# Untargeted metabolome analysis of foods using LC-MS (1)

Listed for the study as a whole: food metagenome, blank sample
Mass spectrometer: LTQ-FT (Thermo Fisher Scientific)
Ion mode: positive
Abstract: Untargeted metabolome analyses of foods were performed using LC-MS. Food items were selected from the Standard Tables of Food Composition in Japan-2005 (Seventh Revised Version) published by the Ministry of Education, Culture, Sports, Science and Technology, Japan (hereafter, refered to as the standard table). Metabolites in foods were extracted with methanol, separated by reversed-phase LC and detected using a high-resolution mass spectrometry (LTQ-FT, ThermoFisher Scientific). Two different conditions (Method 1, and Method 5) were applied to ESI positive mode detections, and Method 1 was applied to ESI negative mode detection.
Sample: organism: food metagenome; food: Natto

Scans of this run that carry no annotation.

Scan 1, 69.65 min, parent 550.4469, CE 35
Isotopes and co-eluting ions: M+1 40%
454.4705 103
472.5793 137
532.5001 999
533.5679 31

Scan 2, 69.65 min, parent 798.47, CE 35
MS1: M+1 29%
423.4141 443
424.3835 373
441.3685 448
442.4047 674
547.7718 129
582.5399 288
599.1515 259
600.4084 999
618.0298 207
668.4861 178
761.7539 121
779.7375 205
780.4830 408
781.2292 289

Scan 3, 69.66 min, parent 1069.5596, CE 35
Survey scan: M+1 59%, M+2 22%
425.8907 316
533.5031 340
610.4271 455
705.4626 312
737.9640 407
807.4257 548
833.9523 339
843.3673 469
890.8068 318
939.6483 314
983.2383 306
1000.8873 714
1029.5703 602
1049.2336 999

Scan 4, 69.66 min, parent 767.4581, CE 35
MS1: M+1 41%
506.4623 300
530.8962 404
669.7112 281
679.3354 348
680.1242 404
723.3165 340
732.3642 315
740.9452 325
746.0910 281
749.1978 533
749.9439 469
754.4924 473
757.2136 999
758.3175 682

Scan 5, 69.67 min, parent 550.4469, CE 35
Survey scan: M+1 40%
358.3345 31
454.5016 104
472.5657 147
473.5294 43
532.5413 999
533.5383 384

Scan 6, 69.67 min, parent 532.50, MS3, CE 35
314.3084 49
316.3512 59
358.4576 58
454.5594 267
472.5424 999

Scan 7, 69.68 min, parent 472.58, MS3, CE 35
147.0620 60
152.1373 63
189.1227 45
199.1638 54
250.1528 100
269.4909 77
277.4646 60
283.2328 340
314.3446 159
316.4002 59
344.2453 278
356.4016 75
383.4014 60
454.6397 999

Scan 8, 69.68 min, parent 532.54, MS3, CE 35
314.2825 50
316.3831 62
358.3446 71
454.4786 280
472.5191 999
473.5007 300

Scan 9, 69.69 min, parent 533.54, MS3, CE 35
314.2537 46
317.2333 41
358.4244 44
359.4398 84
455.5155 352
472.7758 203
473.6157 999

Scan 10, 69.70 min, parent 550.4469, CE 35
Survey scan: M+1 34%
454.4968 131
472.4991 155
532.5162 999
533.5212 44

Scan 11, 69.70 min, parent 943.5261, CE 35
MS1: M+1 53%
686.7451 321
727.4011 179
812.4715 218
828.9891 551
830.4342 235
835.3420 290
840.1367 214
853.0164 999
860.8973 247
883.6806 191
886.8510 387
888.3138 298
899.2946 228
925.6561 267

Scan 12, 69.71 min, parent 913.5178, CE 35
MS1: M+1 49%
388.3237 260
700.1664 276
705.1206 517
729.4324 263
730.4625 364
731.9131 247
754.3431 256
781.7354 306
796.5663 315
803.2582 811
849.8985 635
860.6155 305
895.5959 999
900.9131 782

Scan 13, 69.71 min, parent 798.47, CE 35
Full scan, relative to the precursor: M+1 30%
423.2527 240
424.4458 320
441.2286 480
442.3320 360
590.6134 78
599.4514 999
600.4407 643
617.0969 120
636.0873 92
654.0894 122
685.2637 107
743.2280 117
762.7700 137
780.6102 218

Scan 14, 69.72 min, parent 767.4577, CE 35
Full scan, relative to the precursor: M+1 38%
425.4263 300
473.3116 275
503.4796 260
507.4865 528
572.9533 280
601.8903 321
681.0577 281
709.8480 370
718.4804 280
721.3096 333
741.1013 479
748.7427 268
749.5935 999
750.9290 405

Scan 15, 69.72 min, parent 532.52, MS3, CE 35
314.4122 41
316.4147 53
358.3766 66
454.4628 296
472.5109 999

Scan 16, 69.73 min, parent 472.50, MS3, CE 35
175.2060 60
199.0581 42
201.2144 39
213.2154 78
253.4503 59
283.4077 307
302.3374 55
314.3027 36
316.3396 101
344.2711 271
356.8092 46
358.3877 110
411.3411 59
454.5384 999

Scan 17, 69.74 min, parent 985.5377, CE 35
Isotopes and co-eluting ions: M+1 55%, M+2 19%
466.2928 376
644.5027 278
685.1884 516
724.4708 251
797.3868 999
811.7698 254
812.9781 281
877.2291 351
882.8887 287
906.1724 345
939.9841 270
944.7290 255
951.0872 297
967.9978 470

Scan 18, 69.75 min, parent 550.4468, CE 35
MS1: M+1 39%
454.5199 99
472.5434 131
532.5499 999

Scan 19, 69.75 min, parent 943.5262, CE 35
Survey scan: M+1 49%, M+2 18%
582.0898 209
643.4600 102
665.3626 109
705.4007 220
734.0087 244
802.0316 102
816.0106 374
826.1603 212
853.0167 999
855.7301 457
881.6713 234
897.7797 126
925.3247 468
926.1234 107

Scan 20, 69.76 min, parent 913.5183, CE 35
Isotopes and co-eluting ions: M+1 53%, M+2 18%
368.3748 543
557.0004 281
609.4085 299
651.3628 500
700.8052 450
742.5626 398
754.1211 420
766.8535 423
782.0262 870
800.7019 337
823.6035 394
847.5558 332
895.1357 650
897.0452 999

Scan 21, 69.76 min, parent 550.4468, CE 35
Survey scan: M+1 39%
454.4977 87
472.5151 146
473.4697 71
532.5229 999
533.5449 534

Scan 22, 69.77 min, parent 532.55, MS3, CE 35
314.3251 49
316.3622 60
358.4146 60
454.4807 323
472.5139 999

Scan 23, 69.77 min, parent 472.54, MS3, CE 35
173.1187 48
185.3316 53
201.4063 46
241.2626 114
253.0975 38
283.3398 298
297.1685 92
314.1572 75
316.2507 157
342.4037 50
344.5216 68
393.5047 154
430.6591 35
454.5645 999

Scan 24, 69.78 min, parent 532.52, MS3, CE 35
314.3585 43
316.4097 75
358.3555 48
454.5016 295
472.5349 999
473.6447 277

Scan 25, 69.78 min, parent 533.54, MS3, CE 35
317.3456 41
359.5223 40
454.7197 33
455.5732 255
472.6054 73
473.5098 999

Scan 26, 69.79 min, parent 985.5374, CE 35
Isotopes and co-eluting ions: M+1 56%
598.8429 319
599.4784 431
603.3401 181
627.3525 221
629.4544 375
667.3832 393
685.5169 177
797.4513 999
833.3127 235
872.5504 239
882.9467 313
884.2023 688
919.1835 819
923.6145 511

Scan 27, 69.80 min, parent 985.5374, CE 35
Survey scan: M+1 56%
578.7967 430
592.1100 999
800.9307 327
805.3585 447
813.5596 415
823.3612 240
856.8350 404
873.6881 660
898.3452 267
905.1903 479
922.6501 294
945.3705 509
966.5132 473
971.2305 944

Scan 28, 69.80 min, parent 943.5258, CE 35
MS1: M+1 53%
441.4614 291
538.4205 539
770.3598 999
779.4911 337
794.3076 399
797.3290 696
817.4042 512
819.0159 333
852.7568 361
862.0928 349
865.2891 385
907.2399 802
917.5162 292
933.7690 301

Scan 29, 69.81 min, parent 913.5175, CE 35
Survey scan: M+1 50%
552.3378 548
738.7131 492
765.7930 307
782.1148 294
788.4908 352
793.6229 715
798.5172 614
799.7305 286
800.6899 796
848.1255 384
850.6797 999
870.1470 314
878.5594 317
895.9987 489

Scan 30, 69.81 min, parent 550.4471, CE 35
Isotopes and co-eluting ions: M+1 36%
454.4976 91
455.4996 41
472.5378 120
473.5389 73
532.5233 999
533.6175 455

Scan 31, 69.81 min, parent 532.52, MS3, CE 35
314.3358 41
316.3273 56
358.4644 58
454.5546 283
472.5307 999
473.5412 275

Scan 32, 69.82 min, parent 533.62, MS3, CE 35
317.4030 36
359.5308 37
455.6797 203
473.4557 999

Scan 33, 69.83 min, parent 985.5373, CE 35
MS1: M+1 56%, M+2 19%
384.9993 196
423.4056 201
441.3944 999
551.4959 462
580.3507 210
598.9690 637
705.4390 223
727.3608 327
756.3120 290
804.7465 609
805.6216 245
825.1455 213
949.1431 291
969.9603 213

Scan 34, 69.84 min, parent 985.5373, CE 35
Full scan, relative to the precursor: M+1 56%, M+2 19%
347.0131 333
423.4213 505
441.1908 999
599.3608 490
617.0822 428
629.1196 314
661.4442 261
750.5970 234
823.1571 401
847.3411 298
852.2902 351
900.3291 777
953.7301 231
968.1890 419

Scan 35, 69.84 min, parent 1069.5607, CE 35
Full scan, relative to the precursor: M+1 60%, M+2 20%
535.1698 264
583.3878 255
703.2220 458
804.5634 215
843.1102 371
904.7399 297
907.1906 741
921.3037 230
989.3925 861
997.8405 241
1027.0835 903
1031.3787 999
1050.4939 504
1051.6410 293

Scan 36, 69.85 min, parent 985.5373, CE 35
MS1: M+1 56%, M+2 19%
456.3963 378
491.9171 401
606.2177 641
639.2108 350
798.0542 405
828.4384 477
834.0215 999
839.6910 539
840.6337 382
896.8224 906
915.5189 449
939.6254 627
942.5475 535
968.7296 376

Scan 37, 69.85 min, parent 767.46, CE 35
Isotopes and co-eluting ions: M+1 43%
441.4793 178
559.5656 272
599.9567 245
616.0526 173
617.1516 355
632.8506 939
665.5142 392
667.2947 999
679.4973 224
680.2516 563
701.0688 358
743.7505 566
748.9525 215
749.5862 638

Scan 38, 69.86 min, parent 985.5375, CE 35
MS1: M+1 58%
423.4730 661
646.4950 554
728.1666 456
739.1185 640
781.8578 384
805.4423 461
847.9202 438
907.5276 556
911.1244 928
916.1213 760
946.9302 921
966.1750 509
968.7924 999
974.8514 900

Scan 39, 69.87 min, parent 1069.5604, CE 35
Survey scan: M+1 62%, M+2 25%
495.3068 485
830.3181 999
903.6147 314
927.6285 140
938.1781 130
941.7948 604
955.8496 396
1016.6176 577
1030.6696 221
1032.5162 318
1039.2192 140

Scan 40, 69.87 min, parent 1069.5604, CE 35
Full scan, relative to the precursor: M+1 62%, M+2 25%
555.4058 191
557.6962 417
677.4041 429
753.2099 207
807.1525 226
840.9598 224
870.2676 214
877.2744 579
908.4756 326
913.5295 999
994.9307 305
1034.1185 231
1034.9457 451
1048.2573 400

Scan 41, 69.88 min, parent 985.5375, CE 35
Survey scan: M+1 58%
583.1737 296
664.2914 368
671.5336 282
691.3126 351
757.4163 201
775.6699 300
795.4910 357
805.4537 999
854.5653 424
937.7058 532
968.3882 358
969.4860 532
970.2283 933
970.9712 655

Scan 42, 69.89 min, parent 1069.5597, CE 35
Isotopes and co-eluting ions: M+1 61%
542.5991 330
630.7307 228
795.1360 311
813.0601 479
830.6846 426
844.2363 444
866.6125 859
927.6450 378
928.7655 620
933.3082 999
937.6427 385
953.4653 503
989.6499 223
1050.7405 172

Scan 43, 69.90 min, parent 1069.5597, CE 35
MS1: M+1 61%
332.1501 410
476.3839 599
485.4095 637
764.7035 782
782.1580 585
803.6436 588
824.9584 806
893.6802 457
909.7418 630
921.4685 612
972.8685 984
1027.8602 578
1048.6187 851
1052.1367 999

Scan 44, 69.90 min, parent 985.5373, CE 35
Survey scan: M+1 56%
463.4232 250
621.4650 215
630.0526 250
751.6377 188
756.3446 261
791.4706 339
832.4037 268
901.9619 444
912.7192 169
916.1101 218
958.4838 161
966.9360 420
968.8229 999
969.7086 246

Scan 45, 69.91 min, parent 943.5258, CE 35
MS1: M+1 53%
350.3772 500
552.6879 425
589.4653 321
681.1540 559
763.0020 277
779.7548 390
800.9522 965
814.3290 750
861.1557 280
899.7598 438
909.1622 448
910.8311 415
926.1721 895
926.8635 999

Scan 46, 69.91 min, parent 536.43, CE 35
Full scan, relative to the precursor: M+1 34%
518.5397 999
519.5439 43

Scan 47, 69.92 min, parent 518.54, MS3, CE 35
255.2738 58
374.4423 147
379.3181 33
440.5337 130
458.5515 999
459.5811 34

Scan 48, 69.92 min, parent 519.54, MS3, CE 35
187.3169 179
281.1458 121
316.5764 104
375.4799 115
389.7220 59
458.5794 90
459.5294 999

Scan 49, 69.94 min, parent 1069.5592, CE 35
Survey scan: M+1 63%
541.4060 761
564.2629 499
679.4634 617
733.5155 443
792.5035 456
860.6061 652
885.6592 391
898.6051 594
917.0828 714
957.7213 626
969.4293 999
996.1472 877
997.4047 723
1026.2181 500

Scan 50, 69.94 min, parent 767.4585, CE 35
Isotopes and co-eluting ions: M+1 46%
341.3516 309
358.3463 305
410.2919 328
564.6522 909
600.2908 430
637.3777 437
703.8698 407
724.4643 436
731.9311 352
733.8555 872
734.5665 999
750.5464 929
753.8078 628
758.6157 360

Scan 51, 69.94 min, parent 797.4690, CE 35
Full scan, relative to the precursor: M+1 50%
365.1712 52
405.4396 88
422.8788 86
423.5171 417
431.2463 32
441.3804 588
581.5751 174
599.3315 999
616.6246 78
617.2939 175
667.1273 51
718.7648 37
752.9982 33
779.2486 48

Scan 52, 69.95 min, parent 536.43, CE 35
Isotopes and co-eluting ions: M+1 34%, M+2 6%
518.4926 999

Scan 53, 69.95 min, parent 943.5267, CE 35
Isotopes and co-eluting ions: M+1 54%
441.5055 262
583.5354 190
614.3104 199
618.4317 276
727.0091 292
762.6469 413
779.7427 399
797.3265 490
822.0218 670
829.5970 261
853.6191 672
859.0455 225
926.0872 999
929.7522 197

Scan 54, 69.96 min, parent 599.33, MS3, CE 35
423.3743 832
581.4153 999

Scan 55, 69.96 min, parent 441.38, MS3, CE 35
163.3271 84
175.0510 81
220.9948 232
329.4495 77
423.3599 999

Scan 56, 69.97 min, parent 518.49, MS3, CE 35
255.2780 43
316.4557 34
344.5125 43
374.4651 158
379.3740 35
440.5361 125
458.5148 999

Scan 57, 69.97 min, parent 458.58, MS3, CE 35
175.0629 90
203.2791 136
229.2306 98
239.2946 102
255.3080 999
283.3150 198
314.0501 112
316.5593 232
319.8059 123
344.4790 292
346.4469 148
379.2000 386
397.5645 412
440.6396 401

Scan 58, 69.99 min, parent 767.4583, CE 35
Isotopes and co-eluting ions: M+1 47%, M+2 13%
396.3098 231
424.4988 242
545.4214 175
632.4017 219
668.2763 999
686.9326 176
704.5856 332
710.1523 213
717.1443 189
718.1800 256
724.8279 195
732.4507 427
734.4230 287
750.6384 658

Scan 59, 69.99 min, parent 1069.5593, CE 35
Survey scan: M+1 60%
479.7534 103
488.1035 187
696.3462 117
745.7567 393
754.5479 385
809.6368 171
838.7509 192
887.2462 256
895.5696 380
900.6476 531
932.1537 999
946.6691 76
981.6929 348
1028.8257 363

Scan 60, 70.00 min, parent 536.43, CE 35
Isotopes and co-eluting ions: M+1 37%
458.5569 41
518.5402 999

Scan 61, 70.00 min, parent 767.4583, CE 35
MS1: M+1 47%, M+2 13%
440.9417 185
541.4008 163
551.0478 217
557.2395 999
601.3126 302
613.6779 182
655.7186 367
669.4877 280
688.8217 415
725.2092 478
731.8612 239
735.4365 249
750.7866 320
751.4668 728

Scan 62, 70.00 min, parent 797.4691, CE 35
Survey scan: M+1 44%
365.3432 50
423.3794 321
441.4510 560
518.8970 30
581.3847 188
599.3203 999
616.7037 107
617.4211 40
766.2589 39

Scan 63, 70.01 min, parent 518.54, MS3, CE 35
255.2837 44
374.4300 160
440.4440 117
458.5028 999

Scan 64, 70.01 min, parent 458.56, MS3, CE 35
157.0308 487
158.9980 333
187.5806 486
255.2321 725
267.0973 361
281.6070 292
283.1850 898
295.7475 485
316.3239 671
326.2610 291
328.0885 803
344.3044 983
346.1597 999
374.5898 358

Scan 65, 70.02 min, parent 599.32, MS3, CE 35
159.8511 999

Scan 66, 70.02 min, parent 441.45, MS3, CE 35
148.9608 223
201.3011 173
233.1490 243
301.4023 331
318.2885 154
423.2917 999

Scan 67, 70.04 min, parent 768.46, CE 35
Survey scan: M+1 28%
267.2574 88
423.3454 336
441.4062 999
508.8528 76
581.2092 86
599.3107 755
617.1658 859
635.1714 370
713.3316 79
734.4366 348
737.2149 97
749.1777 341
750.4409 309
758.5147 114

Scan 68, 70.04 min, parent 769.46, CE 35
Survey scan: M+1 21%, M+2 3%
243.1705 107
467.6865 86
509.6128 58
557.4180 999
632.3822 57
656.6708 54
662.4615 57
669.6983 175
680.4169 55
695.1545 59
718.8215 50
733.4760 80
735.3566 211
751.3121 141

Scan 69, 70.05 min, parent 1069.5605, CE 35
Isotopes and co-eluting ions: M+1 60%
385.0426 382
586.9475 332
589.3072 415
852.3154 626
867.4294 940
885.7968 279
886.9860 856
937.4607 291
940.3142 328
957.7374 939
1005.5286 725
1011.8694 999
1053.1799 652
1054.3326 551

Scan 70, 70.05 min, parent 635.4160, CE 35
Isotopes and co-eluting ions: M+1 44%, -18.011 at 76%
316.7169 248
467.4294 130
486.6600 144
493.5618 136
494.4824 206
502.3845 131
504.2609 118
535.8535 201
549.0154 248
562.9324 162
579.3654 216
605.3945 119
617.3606 999
626.0170 329

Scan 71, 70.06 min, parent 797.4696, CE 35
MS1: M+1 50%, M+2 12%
327.3091 33
423.3693 442
441.4351 555
581.4659 162
599.3636 999
617.1370 176
656.8304 43
679.7043 33
761.4269 33
786.3946 58

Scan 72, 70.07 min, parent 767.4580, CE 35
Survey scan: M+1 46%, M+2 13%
323.8870 72
407.2351 96
425.3200 83
557.4045 999
624.0255 117
653.0756 74
654.6976 77
663.2859 86
667.0501 85
681.3392 221
704.0945 175
705.6331 106
723.4587 138
751.2058 264

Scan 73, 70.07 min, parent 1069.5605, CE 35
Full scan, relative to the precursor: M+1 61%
619.0494 131
627.4800 218
664.1735 190
697.9594 424
727.6296 227
759.9991 182
809.3829 259
874.3779 230
900.5181 162
922.5283 484
942.8668 215
977.3770 999
1019.8384 838
1023.3899 383

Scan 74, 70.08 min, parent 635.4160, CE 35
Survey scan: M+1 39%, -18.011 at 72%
406.1395 300
416.3517 253
423.3738 286
492.4520 231
517.8228 216
522.2428 220
541.4108 317
571.5894 294
590.3488 314
599.5461 449
603.4299 202
615.1720 307
617.4875 999
618.2648 434

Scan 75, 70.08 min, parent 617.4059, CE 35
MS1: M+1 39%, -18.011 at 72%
293.0978 38
329.2347 43
405.3079 43
423.5137 152
473.1293 39
538.0286 45
541.4389 44
559.5320 39
581.4044 150
585.2726 999
588.0803 45
598.6801 75
599.4280 865
601.5516 39

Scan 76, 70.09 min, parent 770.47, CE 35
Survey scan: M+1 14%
510.7068 413
526.4344 865
557.9534 374
558.6079 999
639.2415 409
640.5490 710
648.1378 649
663.0748 518
670.0895 689
711.5300 808
734.6461 465
736.0541 918
752.4495 782
753.4674 431

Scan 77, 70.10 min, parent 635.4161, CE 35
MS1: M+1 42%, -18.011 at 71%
372.0665 788
447.9213 268
467.3157 279
494.3787 692
502.2892 259
504.2425 470
547.0757 357
586.5206 264
588.3411 281
593.3890 413
603.3794 408
607.5418 304
617.3223 999
618.3969 292

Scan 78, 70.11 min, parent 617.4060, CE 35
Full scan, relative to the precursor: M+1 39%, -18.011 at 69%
384.2231 61
405.4276 52
423.4220 138
441.2822 88
451.4323 52
484.8633 57
486.5443 53
571.6518 64
580.1469 46
581.6914 121
585.2288 887
587.1469 60
599.3350 999
607.9461 62

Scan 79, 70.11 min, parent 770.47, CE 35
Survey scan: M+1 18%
322.3928 247
558.3644 999
596.8177 306
602.7129 380
618.3837 274
621.0692 185
626.3770 285
639.3028 170
657.1993 217
688.9258 289
702.4556 241
711.9688 382
752.3607 564
761.6870 224

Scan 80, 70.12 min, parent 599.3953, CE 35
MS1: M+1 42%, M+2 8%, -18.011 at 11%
203.0343 38
229.1866 34
351.2731 85
365.3248 71
379.3541 56
383.3742 34
403.3493 33
405.4644 263
419.2551 39
421.3089 72
423.4868 549
441.4634 274
563.4839 46
581.4788 999

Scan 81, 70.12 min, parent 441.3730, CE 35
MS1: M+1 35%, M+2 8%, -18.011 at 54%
195.1481 30
203.1236 39
217.1294 33
247.1897 40
261.2321 34
287.2749 42
301.3133 41
383.4217 49
405.4861 80
411.4325 67
423.3962 999

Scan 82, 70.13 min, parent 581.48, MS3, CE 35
217.3514 241
262.8495 381
269.3558 507
281.3947 441
283.3401 362
319.2473 259
363.3803 230
367.4707 386
403.3010 696
405.4209 856
445.2732 299
459.0861 264
471.3179 531
563.4210 999

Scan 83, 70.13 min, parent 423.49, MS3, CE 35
159.0691 124
189.1864 349
201.3858 178
203.2100 469
207.1918 122
217.2899 150
229.1681 166
257.3011 143
269.2096 165
283.2443 152
295.2464 224
299.5074 206
365.3257 309
405.4226 999

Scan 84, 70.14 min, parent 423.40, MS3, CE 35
175.2302 117
189.0218 155
201.0011 185
203.2721 205
215.0987 127
227.2421 184
255.2896 174
257.2675 102
269.3491 221
281.4681 113
285.2868 172
365.5395 127
381.2994 139
405.4184 999

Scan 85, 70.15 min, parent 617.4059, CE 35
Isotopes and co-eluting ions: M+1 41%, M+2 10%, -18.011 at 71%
405.4232 93
423.4203 157
441.3238 112
452.2461 74
478.2262 62
556.3577 115
558.9261 62
569.5422 58
581.4135 145
585.3344 536
592.3298 46
599.3511 999
607.5948 74
608.5701 59

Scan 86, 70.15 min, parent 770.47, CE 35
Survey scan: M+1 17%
358.1916 488
412.4559 515
526.1685 999
557.3795 984
558.3535 929
630.0118 457
655.3386 288
663.6100 597
665.9943 407
694.5568 427
716.7695 355
721.8471 453
736.4669 578
753.1496 533

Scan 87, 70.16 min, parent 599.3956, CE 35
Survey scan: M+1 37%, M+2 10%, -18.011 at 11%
203.2137 54
233.0883 44
247.1835 61
351.2327 81
363.2640 54
365.2421 51
405.4214 339
421.4809 117
423.3831 686
435.3640 50
441.3775 354
563.4753 86
580.9133 90
581.5790 999

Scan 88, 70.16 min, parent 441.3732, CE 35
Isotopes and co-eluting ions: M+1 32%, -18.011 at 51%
195.2120 44
203.1396 45
207.1552 32
217.1266 33
233.1356 34
247.2881 36
261.2279 33
269.2938 37
301.3501 30
383.2493 64
405.4236 90
411.4135 50
423.3772 999

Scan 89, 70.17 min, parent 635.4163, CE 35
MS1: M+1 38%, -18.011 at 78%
202.0059 999
213.1491 520
362.9433 521
366.3414 702
513.3577 440
626.8610 639
629.8078 420

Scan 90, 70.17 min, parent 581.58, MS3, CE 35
215.3443 170
255.4080 175
269.2726 206
281.2534 214
283.3535 195
309.4469 145
359.3019 148
365.3947 308
373.4449 144
403.4227 267
405.3929 999
417.3290 150
423.5802 280
563.4222 360

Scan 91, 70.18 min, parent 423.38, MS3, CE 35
173.1075 188
175.2123 226
189.0432 312
201.0717 167
202.9189 330
204.9692 211
215.2475 195
219.3256 166
229.1886 204
231.3102 169
257.2496 155
281.3963 171
365.3393 329
405.4200 999
